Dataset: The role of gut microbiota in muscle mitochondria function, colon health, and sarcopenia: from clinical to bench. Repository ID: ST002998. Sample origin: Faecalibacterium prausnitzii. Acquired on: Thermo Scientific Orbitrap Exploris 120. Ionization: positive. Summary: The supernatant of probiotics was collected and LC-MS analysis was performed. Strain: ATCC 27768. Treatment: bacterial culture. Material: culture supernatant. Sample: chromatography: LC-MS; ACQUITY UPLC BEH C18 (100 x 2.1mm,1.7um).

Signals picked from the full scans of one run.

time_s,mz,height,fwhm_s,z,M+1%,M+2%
180,535.3,6.0e5,5,-,-,-
180,800.4,5.5e5,5,-,-,-
180,159.1,5.1e5,6,-,-,-
180,521.3,4.7e5,3,-,-,-
180,199.1,4.2e5,7,-,-,-
180,809.4,3.7e5,5,-,-,-
180,658.4,3.7e5,5,-,-,-
180,429.3,2.9e5,5,-,-,-
181,731.4,2.1e6,2,1,34,-
181,720.4,1.9e6,5,1,50,-
181,148.1,1.8e6,3,-,-,-
181,745.4,1.6e6,3,1,51,-
181,850.4,1.1e6,3,1,43,-
181,639.3,1.1e6,4,1,29,-
181,810.5,1.1e6,6,-,-,-
181,937.5,8.8e5,3,-,-,-
181,751.4,8.8e5,3,-,-,-
181,627.4,7.3e5,6,-,-,-
181,647.4,4.9e5,5,-,-,-
181,943.5,2.8e5,5,-,-,-
181,728.3,2.6e6,3,1,41,-
181,741.4,1.5e6,5,1,46,-
181,378.2,1.4e6,2,-,-,-
181,433.2,1.3e6,4,-,-,-
181,524.3,1.1e6,3,-,-,-
181,409.2,1.1e6,3,-,-,-
181,475.3,1.1e6,3,-,-,-
181,361.2,8.6e5,5,-,-,-
181,1001.5,8.3e5,3,1,58,-
181,520.2,7.8e5,3,-,-,-
181,78.5,6.5e5,3,-,-,-
181,551.3,6.3e5,4,-,-,-
181,328.1,5.9e5,5,-,-,-
181,558.3,5.7e5,4,-,-,-
181,543.3,3.9e5,9,-,-,-
181,555.3,3.8e5,9,-,-,-
181,657.3,3.6e5,5,-,-,-
181,808.5,3.4e5,3,-,-,-
181,892.4,3.2e5,4,-,-,-
181,413.2,3.1e5,6,-,-,-
181,624.4,3.1e5,7,-,-,-
181,77.6,3.0e5,4,-,-,-
181,868.5,2.3e5,5,-,-,-
182,351.2,1.7e6,4,-,-,-
182,343.2,1.0e6,4,-,-,-
182,546.3,8.0e5,3,-,-,-
182,905.5,4.6e5,4,-,-,-
182,780.4,2.2e5,7,-,-,-
183,195.1,3.3e6,3,-,-,-
183,307.1,3.0e6,3,-,-,-
183,744.3,2.4e6,3,-,-,-
183,284.1,2.1e6,3,-,-,-
183,404.2,2.0e6,3,-,-,-
183,147.0,1.8e6,3,-,-,-
183,655.3,1.6e6,3,-,-,-
183,123.0,1.5e6,3,-,-,-
183,228.2,1.3e6,3,-,-,-
183,591.3,1.3e6,3,-,-,-
183,635.3,1.2e6,3,-,-,-
183,331.2,1.2e6,3,-,-,-
183,761.4,1.0e6,3,-,-,-
183,488.2,9.9e5,5,-,-,-
183,369.2,9.8e5,3,-,-,-
183,607.4,8.2e5,3,-,-,-
183,303.1,8.2e5,7,-,-,-
183,603.3,7.8e5,5,-,-,-
183,777.4,7.6e5,4,-,-,-
183,272.2,6.7e5,3,-,-,-
183,324.1,6.1e5,4,-,-,-
183,344.1,6.0e5,2,-,-,-
183,342.2,5.4e5,9,-,-,-
183,327.2,4.1e5,9,-,-,-
183,128.1,4.0e5,12,-,-,-
183,114.1,3.3e5,7,-,-,-
183,204.1,2.8e5,3,-,-,-
183,348.1,2.6e6,3,-,-,-
183,144.1,1.7e6,3,-,-,-
183,673.3,1.5e6,3,-,-,-
183,799.4,9.7e5,3,-,-,-
183,414.2,3.0e5,3,-,-,-
184,208.0,2.8e6,5,1,8,8
184,498.3,1.4e6,2,1,21,-
184,156.0,7.4e5,6,-,-,-
184,186.1,7.1e5,21,-,-,-
184,373.9,4.4e5,4,-,-,-
184,815.3,2.4e5,2,-,-,-
185,303.9,2.7e6,2,-,-,-
185,455.2,1.9e6,2,-,-,-
185,499.9,1.7e6,2,-,-,-
185,396.2,1.7e6,3,-,-,-
185,146.1,1.3e6,7,-,-,-
185,243.9,9.6e5,3,-,-,-
185,296.0,4.1e5,3,-,-,-
185,306.2,3.1e5,3,-,-,-
185,652.3,2.6e6,3,-,-,-
185,750.2,1.8e6,3,1,44,-
185,251.0,1.4e6,3,-,-,-
185,848.2,1.1e6,3,1,44,-
185,349.0,7.4e5,3,-,-,-
185,472.0,6.2e5,3,-,-,-
185,167.0,5.6e5,5,-,-,-
185,263.0,5.5e5,5,-,-,-
185,454.0,5.3e5,4,-,-,-
185,654.3,4.6e5,3,-,-,-
185,544.9,3.0e5,3,-,-,-
185,570.1,2.9e5,3,-,-,-
185,512.9,2.1e5,4,-,-,-
185,362.9,2.1e5,4,-,-,-
185,891.8,2.1e5,3,-,-,-
186,922.8,1.2e6,3,1,27,-
186,246.1,1.1e6,4,-,-,-
186,322.1,7.6e5,3,-,-,-
186,284.1,7.5e5,5,-,-,-
186,960.7,5.3e5,3,-,-,-
186,318.9,3.3e5,4,-,-,-
186,420.0,2.9e5,3,-,-,-
186,393.1,2.5e5,5,-,-,-
187,736.9,2.9e6,3,1,18,-
187,824.8,2.4e6,4,1,18,-
187,877.8,2.3e6,3,1,24,-
187,781.8,2.2e6,3,1,27,26
187,920.8,1.7e6,3,1,31,-
187,975.8,1.2e6,3,-,-,-
187,1018.7,7.8e5,3,1,42,-
187,721.8,6.9e5,3,-,-,-
187,836.9,6.6e5,3,-,-,-
187,1020.7,6.1e5,3,-,-,-
187,924.8,4.7e5,4,-,-,-
187,75.8,4.3e5,5,-,-,-
187,1073.8,4.2e5,3,-,-,-
187,979.8,2.9e5,4,-,-,-
187,1022.7,2.8e5,5,-,-,-
187,964.7,2.4e5,5,-,-,-
187,487.9,3.0e6,3,1,11,15
187,638.9,2.4e6,3,1,16,-
187,838.4,2.3e6,5,1,50,13
187,443.0,2.2e6,3,1,17,-
187,541.0,2.2e6,3,1,23,-
187,336.9,2.1e6,4,-,-,-
187,666.8,1.9e6,5,-,-,-
187,764.7,1.9e6,4,1,22,-
187,345.0,1.8e6,3,-,-,-
187,879.8,1.7e6,3,-,-,-
187,914.4,1.7e6,5,1,55,24
187,738.9,1.6e6,3,1,20,22
187,70.1,1.4e6,5,-,-,-
187,685.9,1.3e6,3,-,-,-
187,640.9,1.0e6,5,-,-,-
187,862.7,1.0e6,4,1,30,-
187,766.7,1.0e6,4,1,25,23
187,977.8,9.9e5,3,-,-,-
187,876.4,9.1e5,8,1,56,-
187,434.9,8.9e5,4,-,-,-
187,345.9,8.7e5,3,-,-,-
187,238.9,8.0e5,5,-,-,-
187,826.8,7.2e5,4,-,-,-
187,723.8,7.0e5,3,-,-,-
187,819.8,6.8e5,5,1,30,-
187,864.7,6.8e5,4,-,-,-
187,821.8,6.6e5,3,-,-,-
187,542.9,6.6e5,3,1,37,-
187,1012.3,6.6e5,4,1,48,-
187,919.7,5.4e5,2,-,-,-
187,917.8,5.0e5,3,-,-,-
187,1075.8,4.8e5,3,-,-,-
187,391.9,4.8e5,5,-,-,-
187,962.7,4.7e5,3,-,-,-
187,881.8,4.4e5,3,-,-,-
187,723.3,4.1e5,3,-,-,-
187,141.0,4.0e5,5,-,-,-
187,1116.7,3.9e5,3,-,-,-
187,1017.7,3.7e5,3,-,-,-
187,1058.7,3.7e5,3,-,-,-
187,724.3,3.1e5,3,-,-,-
187,1110.3,3.1e5,3,-,-,-
187,596.0,3.0e5,3,-,-,-
187,670.8,2.8e5,5,-,-,-
187,765.1,2.6e5,4,-,-,-
187,794.3,2.2e5,3,-,-,-
188,178.9,3.0e6,5,-,-,-
188,372.8,2.4e6,5,-,-,-
188,493.2,2.2e6,5,1,23,-
188,470.8,1.9e6,5,-,-,-
188,568.8,1.2e6,5,-,-,-
188,531.2,1.2e6,5,-,-,-
188,668.8,1.1e6,4,-,-,-
188,292.9,8.9e5,3,-,-,-
188,374.9,8.6e5,6,-,-,-
188,472.8,8.4e5,3,-,-,-
188,569.1,7.3e5,5,-,-,-
188,423.1,7.0e5,5,-,-,-
188,427.9,6.5e5,3,-,-,-
188,570.8,5.9e5,5,-,-,-
188,96.9,5.8e5,4,-,-,-
188,213.0,5.7e5,3,-,-,-
188,314.1,5.2e5,5,-,-,-
188,460.1,4.2e5,5,-,-,-
188,84.9,3.6e5,4,-,-,-
188,476.7,3.6e5,5,-,-,-
188,521.1,3.4e5,4,-,-,-
188,224.0,2.8e5,5,-,-,-
188,804.7,2.1e5,5,-,-,-
189,234.0,1.8e6,3,-,-,-
189,362.1,3.4e5,5,-,-,-
189,809.2,2.8e5,5,-,-,-
189,228.2,2.9e6,3,-,-,-
189,232.1,2.5e6,3,-,-,-
189,308.0,1.1e6,4,-,-,-
189,270.1,1.1e6,3,-,-,-
189,277.0,1.0e6,3,-,-,-
189,472.2,7.7e5,4,1,44,-
189,286.2,5.6e5,6,-,-,-
189,477.2,3.8e5,7,-,-,-
189,488.3,3.6e5,5,-,-,-
189,753.4,3.6e5,3,-,-,-
189,588.3,2.0e5,7,-,-,-
190,385.1,1.4e6,6,-,-,-
190,293.1,1.4e6,3,-,-,-
190,322.2,7.9e5,4,-,-,-
190,333.2,7.3e5,6,-,-,-
190,437.2,7.1e5,5,-,-,-
190,711.2,6.6e5,3,-,-,-
190,371.1,3.0e5,5,-,-,-
190,639.2,2.8e5,3,-,-,-
191,347.2,3.0e6,5,1,14,-
191,466.2,3.0e6,3,1,22,-
191,228.2,2.5e6,3,-,-,-
191,428.2,2.4e6,4,1,22,-
191,673.3,1.9e6,5,-,-,-
191,635.3,1.2e6,5,1,35,-
191,387.3,9.8e5,3,-,-,-
191,269.2,7.2e5,3,-,-,-
191,328.2,5.5e5,3,-,-,-
191,340.2,4.7e5,3,-,-,-
191,647.4,3.6e5,7,1,39,-
191,584.2,3.4e5,3,-,-,-
192,524.3,3.0e6,3,-,-,-
192,74.9,2.3e6,3,-,-,-
192,341.1,2.2e6,3,1,12,-
192,789.3,2.2e6,4,1,47,18
192,357.2,2.2e6,3,-,-,-
192,750.3,1.8e6,4,-,-,-
192,79.1,1.7e6,3,-,-,-
192,374.2,1.3e6,4,1,17,-
192,380.2,1.0e6,3,-,-,-
192,198.1,9.7e5,3,-,-,-
192,183.1,9.5e5,3,-,-,-
192,696.3,9.1e5,3,-,-,-
192,641.3,8.7e5,4,1,44,-
192,395.2,8.2e5,4,-,-,-
192,562.3,8.0e5,3,-,-,-
192,75.0,7.9e5,3,-,-,-
192,614.3,7.6e5,7,1,35,-
192,978.6,6.7e5,3,1,64,-
192,619.8,6.1e5,3,-,-,-
192,79.3,5.7e5,3,-,-,-
192,334.2,5.7e5,4,-,-,-
192,667.4,5.3e5,4,-,-,-
192,351.2,4.9e5,6,-,-,-
192,458.2,4.7e5,3,-,-,-
192,414.2,4.6e5,7,-,-,-
192,125.0,4.5e5,3,-,-,-
192,620.3,4.0e5,3,-,-,-
192,1016.5,3.9e5,2,-,-,-
192,601.2,3.8e5,3,-,-,-
192,412.2,3.7e5,5,-,-,-
192,663.4,3.6e5,3,-,-,-
192,296.1,3.5e5,3,-,-,-
192,939.5,3.2e5,3,-,-,-
192,383.2,3.1e5,3,-,-,-
192,242.1,3.0e5,4,-,-,-
192,418.1,3.0e5,3,-,-,-
192,600.8,2.9e5,3,-,-,-
192,125.1,2.9e5,4,-,-,-
192,421.2,2.8e5,3,-,-,-
192,827.3,2.6e5,6,-,-,-
192,83.6,2.5e5,3,-,-,-
192,87.1,2.3e5,18,-,-,-
192,389.1,2.3e5,5,-,-,-
192,383.1,2.2e5,3,-,-,-
192,634.3,2.1e5,4,-,-,-
192,419.1,2.1e5,13,-,-,-
192,786.3,1.9e5,5,-,-,-
193,563.2,2.9e6,4,1,30,9
193,1079.6,2.8e6,3,1,58,20
193,1117.6,2.2e6,4,1,55,-
193,184.1,1.6e6,3,1,14,-
193,317.2,1.3e6,3,1,19,-
193,355.1,1.1e6,3,-,-,-
193,422.2,8.0e5,4,-,-,-
193,371.2,7.7e5,4,-,-,-
193,203.1,7.4e5,5,1,23,-
193,292.1,6.7e5,4,-,-,-
193,83.5,6.0e5,4,-,-,-
193,302.2,5.9e5,5,-,-,-
193,100.1,5.7e5,4,-,-,-
193,356.2,5.1e5,5,-,-,-
193,190.1,4.9e5,4,-,-,-
193,340.1,4.8e5,3,-,-,-
193,144.1,4.3e5,4,-,-,-
193,268.1,3.9e5,3,-,-,-
193,284.1,3.8e5,3,-,-,-
193,258.1,3.7e5,4,-,-,-
193,814.5,3.4e5,4,1,30,-
193,189.1,3.3e5,5,-,-,-
193,377.2,2.8e5,5,-,-,-
193,827.4,2.7e5,3,-,-,-
193,224.1,2.4e5,4,-,-,-
193,145.1,2.3e5,7,-,-,-
193,730.3,2.2e5,4,-,-,-
193,495.2,2.1e5,3,-,-,-
193,129.1,2.0e5,7,-,-,-
193,407.2,1.9e5,5,-,-,-
193,373.2,1.5e6,5,-,-,-
193,504.2,1.4e6,4,1,30,-
193,326.2,1.2e6,3,-,-,-
193,130.1,1.0e6,5,-,-,-
193,542.2,3.5e5,7,-,-,-
193,127.1,3.2e5,5,-,-,-
193,394.2,2.8e5,4,-,-,-
193,180.1,2.4e5,4,-,-,-
193,330.1,2.2e5,5,-,-,-
194,173.1,2.1e6,5,-,-,-
194,430.2,1.9e6,3,1,25,-
194,616.2,1.8e6,3,1,28,-
194,578.3,1.6e6,3,-,-,-
194,593.2,1.3e6,5,1,26,-
194,131.1,1.1e6,5,-,-,-
194,613.2,9.8e5,3,-,-,-
194,120.1,7.1e5,5,-,-,-
194,470.2,6.1e5,5,-,-,-
194,411.2,6.0e5,5,-,-,-
194,305.1,5.6e5,3,-,-,-
194,461.3,4.7e5,3,-,-,-
194,453.2,4.4e5,11,-,-,-
194,452.2,4.2e5,6,-,-,-
194,104.1,4.0e5,5,-,-,-
194,468.2,3.9e5,3,1,37,-
194,364.1,3.7e5,5,-,-,-
194,399.3,3.2e5,3,-,-,-
194,213.1,3.1e5,4,-,-,-
194,310.1,3.0e5,7,-,-,-
194,446.2,2.5e5,6,-,-,-
194,451.2,2.0e5,5,-,-,-
195,300.1,6.6e5,4,-,-,-
195,315.1,5.2e5,7,-,-,-
195,102.0,1.9e5,8,-,-,-
195,306.0,2.9e6,3,-,-,-
195,277.1,1.5e6,3,-,-,-
195,262.1,1.3e6,3,1,22,-
195,433.2,5.4e5,5,-,-,-
195,336.2,4.2e5,4,-,-,-
195,344.1,4.1e5,4,-,-,-
195,225.1,3.7e5,7,-,-,-
195,112.1,3.6e5,10,-,-,-
195,157.1,2.9e5,3,-,-,-
195,178.1,2.1e5,3,-,-,-
196,366.2,6.9e5,9,-,-,-
196,661.4,5.6e5,3,-,-,-
196,660.9,5.5e5,3,-,-,-
196,680.4,5.3e5,3,-,-,-
196,679.9,4.6e5,3,-,-,-
196,384.0,4.0e5,3,-,-,-
196,74.1,3.1e5,11,-,-,-
196,197.1,2.9e5,3,-,-,-
196,271.1,2.7e5,3,-,-,-
196,167.1,2.6e5,14,-,-,-
196,499.2,2.5e5,4,-,-,-
196,902.5,2.2e5,3,-,-,-
196,410.2,2.1e5,6,-,-,-
196,376.2,1.9e5,8,-,-,-
197,215.1,2.8e6,6,-,-,-
197,326.2,2.7e6,3,1,15,-
197,84.3,2.1e6,3,-,-,-
197,529.2,1.5e6,3,1,27,-
197,528.3,1.1e6,5,-,-,-
197,272.2,1.1e6,5,1,15,28
197,174.1,9.7e5,11,-,-,-
197,84.4,8.4e5,3,-,-,-
197,408.2,8.4e5,9,-,-,-
197,148.1,7.9e5,5,-,-,-
197,257.2,5.3e5,3,-,-,-
197,850.4,3.2e5,6,-,-,-
197,160.1,2.4e5,5,-,-,-
197,141.1,2.3e5,9,-,-,-
197,403.2,2.2e5,6,-,-,-
197,177.1,3.1e6,5,-,-,-
197,209.1,2.3e6,4,-,-,-
197,1063.5,1.9e6,3,1,72,21
197,780.4,1.8e6,3,1,43,-
197,472.2,1.6e6,3,-,-,-
197,84.1,1.3e6,3,-,-,-
197,88.5,1.1e6,3,-,-,-
197,620.3,8.8e5,5,-,-,-
197,248.1,4.8e5,6,-,-,-
197,128.1,4.5e5,14,-,-,-
197,812.4,4.4e5,3,1,49,-
197,88.6,4.0e5,4,-,-,-
197,498.3,3.5e5,2,-,-,-
197,485.2,3.2e5,4,-,-,-
